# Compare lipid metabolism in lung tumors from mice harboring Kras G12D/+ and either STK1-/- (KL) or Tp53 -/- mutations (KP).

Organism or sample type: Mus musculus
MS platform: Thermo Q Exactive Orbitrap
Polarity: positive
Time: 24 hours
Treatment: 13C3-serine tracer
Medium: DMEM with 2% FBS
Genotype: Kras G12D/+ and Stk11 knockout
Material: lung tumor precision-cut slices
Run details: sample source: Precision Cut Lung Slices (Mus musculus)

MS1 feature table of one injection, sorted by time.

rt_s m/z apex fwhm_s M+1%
781 915.811 1.5e6 17 60
781 804.625 1.2e6 8 -
781 978.834 1.0e6 9 -
781 853.715 1.0e6 9 -
781 840.574 9.5e5 12 -
781 810.637 9.2e5 13 -
781 762.528 9.1e5 14 -
781 716.522 7.7e5 14 -
781 774.542 7.5e5 10 -
781 888.647 4.6e6 7 54
781 864.707 3.3e6 10 77
781 812.543 2.5e6 23 -
781 908.770 2.2e6 14 -
781 641.605 1.7e6 13 -
781 867.683 1.4e6 10 -
781 645.557 7.8e5 12 -
782 980.865 1.6e6 21 84
782 943.705 1.1e6 18 -
782 743.577 7.5e5 6 -
783 640.602 3.7e6 16 -
783 1021.804 4.2e6 13 -
783 848.652 3.2e6 8 51
783 821.650 1.2e6 9 -
783 836.542 1.1e6 29 -
783 839.553 9.1e5 26 -
784 758.221 6.7e6 4 56
784 808.739 5.4e6 17 52
784 941.698 4.7e6 17 66
784 820.738 2.0e6 18 -
784 984.876 8.2e5 12 -
784 704.558 8.2e6 6 47
784 924.783 6.6e6 20 -
784 790.558 3.2e6 48 49
784 689.644 2.2e6 5 37
784 909.773 1.4e6 17 -
784 695.601 1.4e6 6 -
784 655.469 1.3e6 5 -
784 801.620 1.2e6 5 -
784 1031.883 1.0e6 14 -
784 749.589 9.5e5 12 -
784 830.683 8.9e5 3 -
785 592.529 3.9e6 5 35
785 804.591 2.6e6 7 -
785 815.553 8.7e5 20 -
785 756.590 2.0e6 6 68
785 962.790 1.8e6 18 -
785 810.744 1.3e6 13 -
785 731.541 8.4e5 13 -
786 667.529 4.1e6 6 42
786 951.783 1.5e6 17 -
786 1048.757 1.1e6 5 64
786 878.683 1.1e6 7 -
786 813.546 1.0e6 21 -
786 837.547 9.7e5 14 -
786 620.523 9.6e5 4 -
786 622.540 9.3e5 6 -
786 846.621 8.5e5 9 -
786 572.524 7.6e6 6 45
786 780.625 2.8e6 5 44
786 948.734 2.8e6 5 78
786 666.579 2.6e6 5 58
786 689.511 2.3e6 5 36
786 810.681 2.2e6 6 -
786 1022.808 1.6e6 12 -
786 793.555 1.2e6 4 -
786 932.836 7.6e5 4 -
787 782.596 4.6e6 7 -
787 642.545 3.5e6 5 45
787 694.598 2.7e6 7 -
787 975.740 2.5e6 14 60
787 649.518 2.2e6 6 59
787 624.519 1.6e6 6 -
787 1193.824 1.4e6 5 -
787 708.544 1.4e6 21 -
787 903.744 1.3e6 16 73
787 699.552 1.1e6 5 -
787 1030.879 1.1e6 18 -
787 829.678 1.1e6 8 -
787 555.498 9.4e5 3 -
787 764.522 8.6e5 12 -
787 1006.879 7.4e5 12 -
787 795.572 7.2e5 6 -
788 790.693 5.7e6 17 -
788 703.574 2.2e6 16 58
788 706.574 2.1e6 6 51
788 631.469 2.0e6 5 37
788 533.493 1.1e6 6 -
788 677.571 7.5e5 5 -
789 1122.773 3.4e6 4 65
789 925.787 1.5e6 11 -
789 964.798 9.7e5 16 -
789 932.858 8.9e5 5 -
789 1178.832 7.8e5 4 -
789 697.365 7.4e5 4 -
789 791.695 3.4e6 15 28
789 873.618 1.1e6 6 -
789 678.506 9.7e5 13 -
789 938.851 9.0e5 8 -
789 982.871 8.7e5 12 -
789 1194.828 8.0e5 6 -
789 832.775 7.1e5 14 -
790 853.651 7.5e5 14 -
790 974.797 1.3e6 14 -
790 872.637 9.7e5 12 -
790 518.369 7.5e5 8 -
791 974.750 2.9e6 6 -
791 1341.896 1.7e6 5 -
791 872.615 1.7e6 6 -
791 1000.833 1.5e6 21 -
791 976.748 1.4e6 7 -
791 992.760 1.3e6 5 62
791 876.712 1.1e6 16 -
791 1024.756 7.4e5 6 80
791 980.844 7.3e5 8 -
791 1053.929 7.2e5 13 -
791 914.664 5.1e6 7 61
791 956.863 3.6e6 20 -
791 764.675 1.3e6 11 -
791 765.678 1.1e6 11 -
791 672.555 9.6e5 12 -
791 905.818 9.6e5 9 -
791 952.788 7.6e5 4 -
792 963.794 1.1e6 18 -
792 651.553 9.7e5 4 -
792 1177.829 8.5e5 5 -
792 720.615 7.6e5 4 -
792 875.710 1.3e6 16 -
792 1342.900 1.2e6 5 59
792 716.558 7.2e5 3 -
793 710.571 4.6e6 7 49
793 834.754 3.7e6 14 50
793 665.511 3.5e6 6 44
793 960.734 3.2e6 5 49
793 1278.352 2.9e6 8 84
793 950.779 2.9e6 17 -
793 1276.353 2.6e6 7 -
793 1000.758 1.9e6 5 50
793 611.560 1.8e6 4 41
793 620.597 1.6e6 6 -
793 912.803 1.5e6 13 -
793 796.739 1.5e6 10 -
793 702.588 1.5e6 6 51
793 1099.775 1.4e6 4 -
793 621.600 1.3e6 5 48
793 1001.835 1.2e6 16 -
793 915.848 1.0e6 10 -
793 984.876 8.4e5 4 -
793 587.548 8.4e5 6 -
793 764.522 8.0e5 6 -
793 625.519 7.0e6 6 44
793 618.545 5.1e6 6 47
793 698.254 3.7e6 5 52
793 976.833 3.1e6 16 71
793 802.572 1.9e6 9 47
793 934.784 1.2e6 17 -
793 932.806 1.1e6 18 -
793 885.774 1.0e6 12 -
793 932.770 8.4e5 15 -
793 751.546 8.3e5 7 -
794 913.841 2.0e6 15 -
794 928.734 1.1e6 17 -
794 613.519 1.1e6 3 -
794 925.795 1.0e6 5 -
794 727.546 7.5e5 4 -
794 1098.773 1.4e6 4 -
794 797.742 8.1e5 9 -
794 931.771 7.3e5 8 -
795 598.540 7.2e6 5 32
795 848.615 6.6e6 5 57
795 664.623 5.9e6 5 39
795 766.655 5.5e6 5 55
795 1277.353 3.0e6 8 -
795 957.866 2.5e6 19 45
795 979.841 1.9e6 13 -
795 666.545 1.4e6 4 -
795 960.877 1.3e6 20 -
795 673.591 1.3e6 9 -
795 806.647 1.3e6 4 -
795 626.572 1.2e6 5 -
795 902.758 9.8e5 11 79
795 604.602 9.8e5 5 -
795 693.544 7.3e5 4 -
795 563.503 6.7e6 5 42
795 732.590 6.3e6 5 47
795 619.529 6.2e6 5 39
795 616.529 5.9e6 6 52
795 775.668 4.3e6 5 59
795 641.511 3.7e6 5 38
795 1136.803 2.9e6 5 71
795 912.837 2.4e6 20 -
795 718.609 2.3e6 6 56
795 846.637 2.1e6 6 60
795 884.798 1.2e6 4 -
795 695.573 1.2e6 8 -
795 840.707 1.1e6 19 -
795 1003.843 1.1e6 14 -
795 914.847 1.0e6 13 -
795 608.526 9.7e5 4 -
795 669.545 9.3e5 16 -
795 582.582 7.3e5 3 -
